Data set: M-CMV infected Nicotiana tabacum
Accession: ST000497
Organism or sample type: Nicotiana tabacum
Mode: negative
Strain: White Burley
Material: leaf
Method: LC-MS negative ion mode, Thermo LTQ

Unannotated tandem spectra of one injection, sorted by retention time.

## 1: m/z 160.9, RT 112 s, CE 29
116.8:100 130.7:13 160.8:11 132.8:7 142.9:6 100.8:6 112.8:5 96.8:4 88.9:3 72.9:3 141.9:2 98.8:2 87.7:2 58.8:2 74.9:1 70.8:1 117.9:1

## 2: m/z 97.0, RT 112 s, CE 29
96.7:100 52.7:3 79.0:1

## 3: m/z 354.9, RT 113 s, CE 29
311.1:100

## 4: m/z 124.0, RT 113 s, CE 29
61.6:100 79.4:80 123.8:15 105.0:7 103.8:4 59.8:2 91.9:1

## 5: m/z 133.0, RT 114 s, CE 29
132.9:100 115.0:5

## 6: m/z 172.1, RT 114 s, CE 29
153.9:100 172.0:67 152.9:42 72.9:3 155.0:3 71.8:1

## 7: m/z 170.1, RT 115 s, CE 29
152.9:100 152.0:71 170.0:50 154.1:5 71.8:4 151.3:2

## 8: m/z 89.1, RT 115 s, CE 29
88.7:100 74.9:1 75.9:1

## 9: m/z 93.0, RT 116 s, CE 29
92.7:100 91.0:1

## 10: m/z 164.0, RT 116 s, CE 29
164.0:100 147.1:63 71.8:2

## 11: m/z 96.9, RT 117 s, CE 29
96.7:100 52.8:3

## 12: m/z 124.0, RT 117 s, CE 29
61.7:100 79.6:86 123.9:17 104.8:5 103.8:2 92.9:2 105.9:1 91.9:1

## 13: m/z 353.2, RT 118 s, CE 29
172.8:100 178.9:49 191.0:13 174.0:4 134.8:4 180.1:3 154.9:1

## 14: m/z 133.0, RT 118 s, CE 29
132.9:100 114.9:4

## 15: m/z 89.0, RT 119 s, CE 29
88.7:100 88.0:21

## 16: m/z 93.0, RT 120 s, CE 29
92.8:100 73.1:1 74.0:1

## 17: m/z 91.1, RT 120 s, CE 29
90.7:100 72.9:1

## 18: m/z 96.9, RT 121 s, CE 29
96.7:100 52.7:3

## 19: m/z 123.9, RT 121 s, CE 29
61.6:100 79.8:55 123.9:13 79.2:13 104.9:6 104.2:3 78.4:2 91.8:1 59.7:1

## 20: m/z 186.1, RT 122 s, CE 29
124.9:100 186.0:8 126.0:6 166.9:6 168.9:5 167.9:3 146.8:3 140.9:3 147.9:2 165.8:2 92.8:1 91.0:1 142.0:1 91.9:1 123.0:1 146.1:1 115.7:1

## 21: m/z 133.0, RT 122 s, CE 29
132.9:100 115.0:3

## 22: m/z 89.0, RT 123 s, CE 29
88.8:100 88.0:18

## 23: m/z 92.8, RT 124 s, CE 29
92.8:100 72.9:1 73.9:1 89.9:1 59.9:1

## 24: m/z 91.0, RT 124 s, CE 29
90.8:100 76.0:1

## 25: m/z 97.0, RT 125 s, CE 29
96.7:100 52.8:3

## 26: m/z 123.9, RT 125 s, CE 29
61.7:100 79.7:78 123.9:20 79.0:13 105.0:7 91.9:3 103.9:2 105.9:2

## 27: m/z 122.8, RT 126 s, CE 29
122.8:100 77.8:12 104.7:11 59.9:3 75.9:1 95.0:1 62.1:1 103.9:1

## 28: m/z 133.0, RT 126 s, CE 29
133.0:100 114.9:4

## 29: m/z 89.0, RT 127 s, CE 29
88.7:100 87.8:13

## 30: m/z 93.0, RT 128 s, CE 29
92.7:100 91.9:17

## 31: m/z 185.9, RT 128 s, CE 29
166.9:100 141.0:70 146.8:57 168.0:54 165.9:51 147.9:44 125.0:40 123.9:36 91.9:28 186.1:19 123.0:17 90.1:17 121.9:17 145.9:16 115.9:15 142.0:14 116.9:14 149.0:14

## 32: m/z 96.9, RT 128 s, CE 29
96.9:100 52.7:3

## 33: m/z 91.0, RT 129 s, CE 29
90.7:100 88.8:1 70.9:1 76.0:1

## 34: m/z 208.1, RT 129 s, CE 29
164.0:100 119.9:20 120.9:9 146.1:8 189.9:7 145.0:4 118.9:4 165.1:3 189.0:3 208.0:3 191.0:2 147.0:2 176.9:1

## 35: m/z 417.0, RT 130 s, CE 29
208.0:100

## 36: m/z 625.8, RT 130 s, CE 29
415.4:100 416.2:64 414.3:24 417.1:11 580.4:7 520.5:6 583.6:5 581.3:4 567.4:4 608.5:4 208.0:3 207.3:3 511.4:3 474.7:3 455.0:3 562.6:3 283.0:2 537.4:2

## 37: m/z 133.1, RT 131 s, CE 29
132.9:100 114.8:5

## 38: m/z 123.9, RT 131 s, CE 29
61.7:100 79.5:80 123.9:17 104.9:7 91.8:3 105.9:2 92.9:1 103.9:1

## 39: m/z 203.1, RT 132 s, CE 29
159.0:100 115.9:30 142.0:10 186.1:6 159.9:6 173.0:3 185.5:3 203.1:2 116.9:2

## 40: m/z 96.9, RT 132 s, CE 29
96.8:100 52.7:3

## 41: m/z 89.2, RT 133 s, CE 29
88.8:100 58.9:1

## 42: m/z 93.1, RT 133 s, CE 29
92.8:100 91.8:15

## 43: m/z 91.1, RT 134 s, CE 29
90.8:100 88.9:2 70.9:1

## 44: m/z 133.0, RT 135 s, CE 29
132.9:100 114.8:4

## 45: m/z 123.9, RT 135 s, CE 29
61.8:100 79.7:54 123.8:19 79.0:13 104.8:6 103.7:3 91.8:1 92.8:1 105.9:1

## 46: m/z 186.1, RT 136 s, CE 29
166.8:100 124.9:66 167.9:49 146.6:47 147.8:40 123.9:38 165.8:33 141.0:33 91.8:26 122.8:19 148.9:16 90.9:15 121.9:14 92.8:12 115.9:12 155.0:11 186.1:10 134.9:9

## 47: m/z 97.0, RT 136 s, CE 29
96.7:100 52.7:3

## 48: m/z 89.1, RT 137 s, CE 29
88.7:100 87.7:10

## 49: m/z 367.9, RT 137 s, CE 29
179.0:100 350.3:59 349.6:13 250.8:6 193.0:5 118.7:5 143.0:5 249.9:5 161.0:3

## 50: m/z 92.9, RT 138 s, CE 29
92.8:100 73.9:1

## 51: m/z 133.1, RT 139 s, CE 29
132.9:100 114.9:4

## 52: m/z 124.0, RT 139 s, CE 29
61.8:100 79.8:54 79.2:25 123.8:21 104.9:7 92.8:2 59.7:2 103.8:1 91.8:1 90.9:1

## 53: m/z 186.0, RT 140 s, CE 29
166.9:100 167.9:49 147.8:48 124.9:45 141.0:37 123.9:36 146.9:35 165.9:27 90.9:21 93.0:18 92.0:17 115.7:17 122.9:16 148.9:14 169.0:14 116.9:13 122.0:13 142.0:11

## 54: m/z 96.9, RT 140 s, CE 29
96.7:100 52.7:4

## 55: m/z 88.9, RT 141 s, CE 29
88.8:100 71.0:1

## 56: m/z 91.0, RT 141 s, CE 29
90.7:100 59.9:1

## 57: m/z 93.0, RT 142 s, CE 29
92.7:100 91.8:13

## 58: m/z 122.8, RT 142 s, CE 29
122.9:100 105.0:8 77.9:6 93.8:5 59.9:5 104.0:4 91.1:2 79.1:1

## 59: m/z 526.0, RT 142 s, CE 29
408.1:100 466.0:12 406.3:5 390.2:4 508.3:3

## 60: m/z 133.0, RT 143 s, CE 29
132.9:100 114.8:5

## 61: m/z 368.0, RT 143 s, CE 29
350.1:100 178.9:8

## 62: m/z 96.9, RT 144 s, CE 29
96.9:100 52.8:3

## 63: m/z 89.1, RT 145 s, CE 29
88.8:100 70.9:1

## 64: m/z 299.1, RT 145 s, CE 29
179.0:100 118.8:54 143.0:54 112.9:42 160.9:32 88.8:30 130.8:17 100.8:14 148.9:10 124.9:6 106.8:3 280.5:2 225.0:2 86.9:2 115.0:2 281.2:2 282.0:2 254.9:2

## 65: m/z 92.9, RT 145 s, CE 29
92.8:100 59.9:1

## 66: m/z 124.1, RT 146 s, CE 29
61.8:100 79.8:53 79.2:21 123.7:20 104.8:6 103.9:3 91.8:2 59.8:1

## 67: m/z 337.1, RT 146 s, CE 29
190.9:100 173.0:11 162.9:9 192.0:3

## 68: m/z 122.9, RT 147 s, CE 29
122.9:100 103.8:8 77.8:5 58.9:4 104.9:4 94.0:2 78.7:2 79.9:2 73.0:2 108.0:2 103.0:1 106.0:1

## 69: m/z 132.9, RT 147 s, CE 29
132.9:100 114.7:4 88.9:1

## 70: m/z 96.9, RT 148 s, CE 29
96.7:100 52.8:3

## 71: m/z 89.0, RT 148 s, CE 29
88.8:100 87.8:11

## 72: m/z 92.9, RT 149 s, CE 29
92.9:100 91.9:13

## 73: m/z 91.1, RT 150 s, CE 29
90.7:100 89.1:2

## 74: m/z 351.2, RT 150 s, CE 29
249.0:100 333.1:23 112.9:10 250.0:9 230.9:8 334.2:4 175.1:4 267.2:3 154.8:3 291.1:2 241.9:2 241.0:1 100.8:1
